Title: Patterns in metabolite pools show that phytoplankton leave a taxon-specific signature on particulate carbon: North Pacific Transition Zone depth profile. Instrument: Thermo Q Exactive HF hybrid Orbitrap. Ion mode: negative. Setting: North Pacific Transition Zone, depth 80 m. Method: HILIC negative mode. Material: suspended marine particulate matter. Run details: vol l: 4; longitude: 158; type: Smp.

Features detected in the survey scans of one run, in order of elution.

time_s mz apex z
203 105.935 1.6e5 -
206 325.185 1.2e5 -
206 336.328 9.8e4 -
209 129.091 1.9e5 -
209 110.024 1.3e5 -
210 116.906 8.6e4 -
210 342.135 8.2e4 -
212 60.974 1.8e5 -
212 117.018 1.7e5 -
213 107.035 3.9e5 -
213 132.056 1.8e5 -
216 227.545 2.2e5 -
216 60.979 1.6e5 -
216 72.992 1.3e5 -
216 141.074 1.1e5 -
216 281.249 9.6e4 -
217 61.009 1.6e5 -
217 93.045 2.1e5 -
218 167.053 1.3e5 -
218 96.976 1.1e5 -
218 166.993 8.5e4 -
220 238.128 1.0e5 -
221 124.051 1.9e5 -
221 160.911 9.3e4 -
222 227.548 1.9e5 -
223 143.071 1.5e5 -
224 61.018 3.8e5 -
226 171.066 1.7e5 -
227 206.047 2.0e5 -
227 60.980 1.6e5 -
227 158.008 1.5e5 -
227 101.023 1.4e5 -
228 284.268 3.2e5 -
228 311.169 1.2e5 -
229 61.009 2.1e5 -
229 102.055 1.5e5 -
229 95.979 1.4e5 -
231 61.005 1.7e5 -
231 72.992 1.3e5 -
233 114.935 3.1e5 -
236 186.007 1.8e5 -
239 134.894 9.1e4 -
239 110.975 2.3e5 -
239 60.974 2.0e5 -
240 60.957 3.5e5 -
240 114.935 2.3e5 -
240 61.009 1.9e5 -
242 227.547 2.0e5 -
242 199.170 1.3e5 -
242 72.992 1.1e5 -
242 158.008 1.1e5 -
243 132.056 3.3e5 -
243 91.029 2.7e5 -
243 61.998 2.0e5 -
243 148.051 1.2e5 -
244 60.979 1.7e5 -
244 160.911 1.3e5 -
244 158.911 1.2e5 -
245 82.953 2.0e5 -
245 91.039 1.2e5 -
247 143.071 1.3e5 -
247 226.054 1.2e5 -
248 112.998 1.7e5 -
248 339.905 1.5e5 -
248 167.053 1.2e5 -
249 60.957 2.8e5 -
250 82.029 1.1e5 -
251 101.023 1.2e5 -
251 238.128 1.1e5 -
252 325.185 1.1e5 -
252 99.044 6.6e4 -
253 61.002 3.4e5 -
253 117.018 1.6e5 -
255 118.903 9.1e4 -
256 86.024 2.1e5 -
256 102.055 8.1e4 -
257 79.956 1.3e5 -
258 116.934 1.0e5 -
259 132.056 2.7e5 -
259 124.051 1.2e5 -
260 61.005 2.0e5 -
261 115.039 2.9e5 -
261 261.097 2.4e5 -
261 138.019 1.5e5 -
262 281.249 1.1e5 -
262 158.008 9.4e4 -
262 213.073 1.2e5 -
263 160.911 1.3e5 -
264 60.957 2.7e5 -
266 61.010 2.5e5 -
266 116.906 7.6e4 -
267 91.039 1.3e5 -
270 139.032 2.3e5 -
270 293.177 1.1e5 -
272 226.054 1.4e5 -
272 246.058 9.7e4 -
273 421.170 9.1e4 -
273 114.935 1.7e5 -
273 100.039 1.3e5 -
274 227.545 1.6e5 -
275 158.008 1.3e5 -
276 61.027 2.8e5 -
276 194.076 1.6e5 -
276 99.019 9.0e4 -
277 325.185 1.3e5 -
277 213.073 1.1e5 -
278 249.971 1.9e5 -
278 72.992 1.2e5 -
280 134.046 3.0e5 -
280 138.019 9.8e4 -
282 311.170 1.2e5 -
282 134.894 8.6e4 -
283 61.027 3.6e5 -
283 61.005 2.2e5 -
283 123.055 1.3e5 -
283 241.997 1.0e5 -
284 82.040 3.7e5 -
284 109.040 3.5e5 -
284 81.045 1.6e5 -
284 101.023 1.2e5 -
284 93.000 3.1e5 -
284 132.056 2.6e5 -
284 91.029 2.5e5 -
285 171.066 1.6e5 -
285 96.976 1.2e5 -
287 60.975 2.5e5 -
287 227.544 2.0e5 -
288 64.000 1.4e5 -
289 61.002 4.0e5 -
289 102.055 1.1e5 -
290 72.992 1.1e5 -
292 114.935 2.0e5 -
292 360.716 1.4e5 -
293 79.956 1.0e5 -
294 188.905 3.8e5 -
295 61.005 1.4e5 -
295 316.740 1.7e5 -
295 362.715 1.5e5 -
295 124.051 1.4e5 -
297 107.035 3.2e5 -
297 60.974 2.0e5 -
297 238.128 9.1e4 -
300 273.077 2.0e5 -
300 61.009 1.8e5 -
300 64.000 1.3e5 -
300 81.045 1.2e5 -
300 100.039 1.2e5 -
300 119.034 1.1e5 -
301 61.027 3.6e5 -
302 63.991 2.0e5 -
303 107.035 3.2e5 -
303 112.998 1.5e5 -
304 158.911 1.2e5 -
305 146.965 2.4e5 -
305 227.540 2.2e5 -
305 171.066 1.3e5 -
306 238.128 8.5e4 -
308 199.170 1.1e5 -
309 227.543 1.8e5 -
312 166.993 1.0e5 -
313 61.027 3.1e5 -
313 114.935 2.4e5 -
314 60.947 4.0e5 -
314 61.036 3.5e5 -
314 60.974 1.8e5 -
314 100.985 1.7e5 -
316 143.034 2.5e5 -
317 100.039 1.5e5 -
318 226.054 1.3e5 -
318 133.065 8.9e4 -
318 116.906 6.7e4 -
319 135.097 2.3e5 -
319 60.974 1.9e5 -
319 390.176 1.7e5 -
319 64.000 1.1e5 -
319 98.024 9.2e4 -
320 82.960 1.4e5 -
320 238.128 1.1e5 -
321 101.023 1.6e5 -
321 210.044 1.6e5 -
322 85.028 3.4e5 -
322 178.081 2.6e5 -
322 227.542 1.9e5 -
323 107.035 4.1e5 -
323 132.056 2.9e5 -
323 91.029 2.1e5 -
323 171.066 1.9e5 -
324 71.013 2.2e5 -
324 79.956 1.3e5 -
326 238.109 2.2e5 -
327 213.073 1.1e5 -
327 102.055 1.1e5 -
327 152.038 8.2e4 -
328 293.176 9.3e4 -
328 158.911 7.9e4 -
328 199.170 1.3e5 -
329 72.992 1.6e5 -
329 110.024 8.8e4 -
330 164.071 1.9e5 -
330 112.998 1.7e5 -
330 193.066 1.6e5 -
330 64.000 1.3e5 -
330 241.997 9.6e4 -
330 149.076 8.0e4 -
331 60.974 1.8e5 -
331 124.051 1.5e5 -
331 325.185 1.2e5 -
331 128.034 8.2e4 -
332 61.010 1.8e5 -
332 123.055 1.7e5 -
333 91.039 3.2e5 -
333 61.005 1.5e5 -
333 246.058 1.3e5 -
333 110.035 1.1e5 -
334 105.935 1.5e5 -
334 338.910 1.3e5 -
334 166.993 9.2e4 -
336 61.027 3.2e5 -
336 132.867 1.5e5 -
336 385.731 1.4e5 -
337 437.803 3.4e5 -
337 515.772 1.7e5 -
337 194.868 1.4e5 -
337 117.018 1.3e5 -
338 303.766 4.2e5 -
338 305.764 3.2e5 -
338 61.018 2.9e5 -
338 227.537 2.0e5 -
338 132.929 2.0e5 -
338 383.733 1.9e5 -
338 210.044 1.3e5 -
339 134.864 1.5e5 -
339 107.933 1.4e5 -
339 136.040 8.7e4 -
339 205.159 7.3e4 -
339 216.830 4.2e5 -
339 296.798 4.0e5 -
339 301.768 3.1e5 -
339 127.896 1.8e5 -
339 196.866 1.5e5 -
339 98.024 1.1e5 -
340 439.802 1.8e5 -
340 392.699 1.6e5 -
340 526.736 1.3e5 -
340 381.735 1.2e5 -
341 125.899 3.9e5 -
341 517.770 1.8e5 -
341 82.029 1.8e5 -
341 117.937 1.6e5 -
341 394.697 1.4e5 -
341 167.053 1.1e5 -
342 346.872 3.0e5 -
342 435.805 2.2e5 -
342 430.836 1.8e5 -
342 562.874 9.8e4 -
343 61.007 1.7e5 -
344 227.541 2.2e5 -
344 238.128 1.1e5 -
344 102.055 9.4e4 -
345 105.935 2.4e5 -
345 61.010 1.6e5 -
345 149.076 1.1e5 -
346 158.008 8.8e4 -
349 61.002 3.9e5 -
349 60.957 2.6e5 -
349 158.911 1.2e5 -
350 61.018 3.4e5 -
351 164.035 9.9e4 -
352 61.027 3.2e5 -
352 98.024 1.2e5 -
353 60.979 1.9e5 -
354 281.249 3.1e5 -
354 91.029 1.9e5 -
354 82.029 1.2e5 -
354 226.108 9.8e4 -
357 60.982 3.0e5 -
357 60.974 1.7e5 -
359 129.055 1.7e5 -
359 61.010 1.5e5 -
359 61.036 3.0e5 -
359 132.867 1.2e5 -
359 72.992 1.1e5 -
360 109.040 3.7e5 -
360 64.000 1.4e5 -
360 112.998 1.2e5 -
360 158.008 9.4e4 -
361 81.045 1.5e5 -
361 338.910 1.1e5 -
362 325.185 1.8e5 -
364 61.010 1.8e5 -
364 249.971 1.4e5 -
364 421.169 9.0e4 -
366 61.002 3.7e5 -
366 79.956 1.7e5 -
366 311.169 1.5e5 -
367 129.091 1.7e5 -
367 127.896 1.2e5 -
367 114.019 1.0e5 -
369 61.027 3.3e5 -
369 117.018 1.4e5 -
370 132.056 2.5e5 -
370 100.039 1.3e5 -
370 167.053 1.3e5 -
370 98.024 1.2e5 -
370 199.170 1.4e5 -
371 60.957 2.6e5 -
372 138.019 8.0e4 -
373 210.059 9.5e4 -
375 79.956 1.4e5 -
375 238.128 1.3e5 -
376 116.906 1.2e5 -
377 227.539 2.0e5 -
380 112.985 9.3e4 -
380 246.058 8.8e4 -
380 82.029 1.7e5 -
381 60.957 2.2e5 -
382 61.003 2.4e5 -
383 143.071 7.8e4 -
384 325.185 1.4e5 -
386 158.911 1.3e5 -
386 132.867 1.2e5 -
387 171.067 2.9e5 -
387 157.050 2.6e5 -
387 124.051 2.2e5 -
387 246.058 9.0e4 -
388 311.170 9.6e4 -
390 72.992 1.8e5 -
390 61.009 1.5e5 -
390 117.018 1.4e5 -
390 213.073 1.2e5 -
391 91.029 2.5e5 -
391 281.249 7.6e4 -
391 437.803 7.5e4 -
392 112.985 1.1e5 -
393 100.960 2.0e5 -
393 199.170 1.1e5 -
394 158.008 1.3e5 -
396 214.081 8.2e4 -
399 187.061 1.1e5 -
399 148.051 1.1e5 -
400 79.956 1.7e5 -
401 105.045 1.3e5 -
402 60.957 2.6e5 -
402 227.535 2.3e5 -
402 61.998 2.1e5 -
402 152.002 1.1e5 -
403 61.009 1.8e5 -
403 226.054 1.4e5 -
403 112.998 1.3e5 -
404 120.056 1.9e5 -
406 60.976 2.2e5 -
407 82.040 3.1e5 -
408 72.992 1.3e5 -
408 111.055 1.1e5 -
409 145.051 2.2e5 -
409 82.029 2.0e5 -
409 92.024 1.9e5 -
409 110.035 1.4e5 -
409 95.024 8.8e4 -
409 143.071 8.8e4 -
409 246.058 1.0e5 -
410 102.055 1.2e5 -
410 173.045 1.2e5 -
412 155.011 8.2e4 -
413 130.086 4.0e5 -
414 60.980 3.5e5 -
414 118.903 9.6e4 -
416 127.896 1.1e5 -
417 281.249 1.0e5 -
418 227.537 2.0e5 -
418 60.974 2.0e5 -
418 61.011 1.5e5 -
419 140.071 1.1e5 -
419 226.054 9.5e4 -
421 111.019 7.2e4 -
422 199.170 1.0e5 -
422 82.960 9.1e4 -
424 256.086 3.4e5 -
424 61.004 2.5e5 -
424 60.979 2.2e5 -
424 227.202 1.6e5 -
426 171.066 1.3e5 -
428 435.805 8.7e4 -
430 132.056 4.2e5 -
430 61.027 3.6e5 -
430 134.035 2.2e5 -
430 81.045 2.1e5 -
430 72.992 1.6e5 -
430 102.055 1.4e5 -
430 64.000 1.3e5 -
430 132.867 1.0e5 -
431 562.874 1.7e5 -
431 117.018 1.2e5 -
431 75.993 1.2e5 -
432 137.940 1.7e5 -
434 61.009 2.0e5 -
434 61.037 1.6e5 -
434 226.054 1.1e5 -
435 131.084 2.3e5 -
436 79.956 2.2e5 -
